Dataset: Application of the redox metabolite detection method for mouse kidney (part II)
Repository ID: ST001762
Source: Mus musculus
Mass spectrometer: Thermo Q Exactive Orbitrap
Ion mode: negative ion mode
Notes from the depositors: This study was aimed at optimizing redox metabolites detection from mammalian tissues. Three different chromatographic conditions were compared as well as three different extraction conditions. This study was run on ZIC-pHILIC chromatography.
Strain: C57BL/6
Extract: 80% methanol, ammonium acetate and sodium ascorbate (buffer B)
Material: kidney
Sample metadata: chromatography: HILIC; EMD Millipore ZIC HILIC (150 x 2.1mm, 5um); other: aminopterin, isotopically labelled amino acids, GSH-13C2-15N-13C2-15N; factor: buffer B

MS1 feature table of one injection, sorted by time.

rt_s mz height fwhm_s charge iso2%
145 127.076 9.7e4 81 - -
145 360.239 9.2e4 7 - -
145 378.242 8.0e4 9 - -
145 111.045 7.3e4 31 - -
145 134.061 6.9e4 6 - -
145 391.604 6.7e4 4 - -
145 309.174 6.1e4 4 - -
145 286.057 6.0e4 9 - -
145 537.665 6.0e4 7 - -
145 290.052 5.5e4 4 - -
146 251.086 2.7e5 6 1 -
146 333.046 1.7e5 6 - -
146 261.128 5.4e4 6 - -
146 171.103 4.0e5 53 1 89
146 129.056 3.6e5 10 - -
146 206.082 3.1e5 7 - -
146 241.035 3.0e5 6 - -
146 242.140 2.5e5 5 - -
146 255.160 2.4e5 4 1 -
146 303.036 1.9e5 5 1 -
146 513.665 1.5e5 6 - -
146 525.161 1.4e5 4 - -
146 178.051 1.2e5 6 - -
146 216.070 1.2e5 9 - -
146 159.103 1.1e5 19 - -
146 196.025 1.1e5 7 - -
146 174.059 1.1e5 6 - -
146 514.672 1.0e5 6 2 -
146 419.617 1.0e5 5 - -
146 231.081 9.8e4 6 - -
146 298.057 9.2e4 6 - -
146 301.157 8.3e4 5 - -
146 515.679 7.0e4 7 2 -
146 536.650 6.5e4 4 - -
146 146.025 5.7e4 28 - -
146 314.107 5.6e4 4 - -
146 433.208 5.4e4 4 - -
146 173.082 5.2e4 40 - -
146 187.134 5.2e4 21 - -
146 329.668 5.0e4 4 - -
146 267.124 4.9e4 4 - -
146 220.147 4.8e4 21 - -
146 287.041 4.7e4 17 - -
147 525.664 1.8e5 6 2 -
147 381.124 6.3e4 6 - -
147 382.551 6.2e4 8 2 -
148 293.051 3.6e5 9 1 -
148 229.156 3.3e5 6 1 -
148 99.009 2.8e5 10 - -
148 236.093 2.8e5 4 - -
148 412.117 2.7e5 5 1 -
148 116.080 2.2e5 6 - -
148 214.109 1.9e5 6 - -
148 392.102 1.9e5 4 2 -
148 182.046 1.7e5 16 - -
148 193.035 1.4e5 6 - -
148 501.665 1.4e5 7 2 -
148 149.061 1.4e5 7 - -
148 187.025 1.4e5 9 - -
148 344.537 1.3e5 4 2 -
148 129.128 1.2e5 6 - -
148 399.086 1.2e5 5 - -
148 513.162 1.1e5 4 1 -
148 234.062 1.0e5 4 - -
148 401.219 9.3e4 6 - -
148 262.039 9.1e4 5 - -
148 193.025 8.6e4 6 - -
148 273.025 8.6e4 8 - -
148 155.071 7.0e4 52 - -
148 234.696 6.9e4 8 - -
148 487.649 6.8e4 5 - -
148 162.023 6.7e4 9 - -
148 273.128 6.6e4 4 - -
148 871.659 6.3e4 12 - -
148 499.649 5.5e4 6 - -
148 436.079 5.1e4 4 - -
148 387.203 5.1e4 3 - -
148 178.095 5.0e4 9 - -
148 269.139 4.8e4 4 - -
148 123.045 4.7e4 12 - -
148 225.149 4.6e4 4 - -
149 377.589 8.2e4 4 - -
149 127.113 3.0e5 6 - -
149 202.108 2.7e5 10 - -
149 276.165 1.8e5 7 2 -
149 125.900 9.6e4 16 - -
149 185.082 9.5e4 69 - -
149 184.098 9.3e4 7 - -
149 241.144 8.9e4 9 - -
149 500.657 7.8e4 6 2 -
149 231.587 6.8e4 7 - -
149 72.993 5.4e4 6 - -
149 486.642 5.1e4 5 - -
149 553.337 4.9e4 7 - -
149 125.024 4.7e4 12 - -
151 283.049 1.4e5 9 1 43
151 273.061 1.3e5 12 - -
151 94.993 7.9e4 43 - -
152 257.151 5.7e4 9 - -
152 277.122 5.4e4 8 - -
154 224.022 1.0e5 12 - -
154 166.023 5.5e4 21 - -
154 196.867 5.1e4 36 - -
155 277.129 1.2e5 22 1 -
155 135.045 9.1e4 53 - -
155 91.040 6.7e4 40 - -
156 213.004 1.0e5 10 - -
156 171.012 1.0e5 13 - -
156 212.056 8.7e4 19 - -
156 137.024 7.9e4 52 - -
156 182.009 7.6e4 44 - -
156 88.040 5.1e4 21 - -
158 147.030 1.3e5 80 - -
158 217.065 1.2e5 21 - -
158 127.040 8.6e4 59 - -
158 165.056 5.0e4 15 - -
159 173.118 1.8e5 25 - -
159 152.983 1.6e5 13 - -
159 103.040 5.7e4 35 - -
159 141.056 5.4e4 25 - -
159 772.533 4.8e4 15 - -
161 192.067 4.1e5 21 1 -
161 275.041 4.0e5 14 1 -
161 129.019 3.6e5 28 - -
161 151.040 3.2e5 383 - -
161 116.934 1.1e5 109 - -
161 153.992 6.3e4 44 - -
161 216.124 4.8e4 13 - -
162 329.052 5.3e4 6 - -
162 236.048 3.0e5 20 1 33
162 258.062 1.9e5 19 - -
162 149.001 1.2e5 12 - -
162 161.046 1.2e5 30 - -
162 163.113 7.5e4 30 - -
162 238.036 6.3e4 14 - -
162 153.031 5.7e4 16 - -
162 92.022 5.7e4 40 - -
162 132.868 5.2e4 25 - -
164 131.071 3.1e5 19 - -
164 245.030 3.0e5 15 1 -
164 159.030 1.4e5 18 - -
164 170.046 7.3e4 16 - -
164 263.041 4.9e4 12 - -
165 214.036 3.6e5 16 - -
165 229.035 1.4e5 14 - -
165 323.062 1.4e5 27 - -
165 305.051 1.0e5 12 - -
165 261.025 8.7e4 14 - -
165 125.900 8.3e4 6 - -
165 257.050 7.4e4 15 - -
165 206.013 6.1e4 15 - -
165 107.050 5.5e4 15 - -
165 872.605 5.2e4 12 - -
167 160.044 7.9e4 18 - -
167 94.984 5.6e4 15 - -
167 197.082 5.0e4 16 - -
167 231.015 4.6e4 4 - -
168 74.991 7.3e4 31 - -
168 151.076 5.3e4 9 - -
168 109.029 5.2e4 13 - -
168 225.150 4.6e4 4 - -
170 248.096 1.8e5 18 - -
170 220.065 9.2e4 12 - -
170 247.046 6.9e4 10 - -
170 243.051 6.3e4 16 - -
170 242.031 5.9e4 11 - -
170 723.520 5.6e4 22 - -
171 269.030 8.5e4 12 - -
171 330.047 4.7e4 7 - -
171 788.528 5.7e4 6 - -
173 101.061 3.7e5 340 - -
173 246.992 3.0e5 10 - -
173 118.041 8.6e4 86 - -
173 272.041 8.5e4 13 - -
173 133.014 8.4e4 28 - -
173 159.066 6.2e4 6 - -
173 169.992 6.2e4 36 - -
173 206.039 5.7e4 15 - -
173 152.035 5.2e4 12 - -
173 244.985 5.1e4 12 - -
173 221.118 4.6e4 6 - -
174 233.030 4.2e5 18 1 -
174 156.067 2.2e5 18 - -
174 157.020 9.9e4 6 - -
174 425.103 6.4e4 15 - -
176 297.098 4.3e5 18 1 -
176 98.001 3.0e5 13 - -
176 186.041 2.3e5 25 - -
176 125.024 1.0e5 12 - -
176 98.025 9.1e4 21 - -
176 179.989 6.4e4 52 - -
176 157.062 5.9e4 12 - -
176 200.020 5.6e4 10 - -
176 231.044 5.3e4 7 - -
176 88.988 5.1e4 33 - -
176 443.095 4.9e4 15 - -
176 107.050 4.7e4 33 - -
177 430.109 3.0e5 22 1 -
177 114.020 2.2e5 18 - -
177 273.025 1.6e5 15 1 -
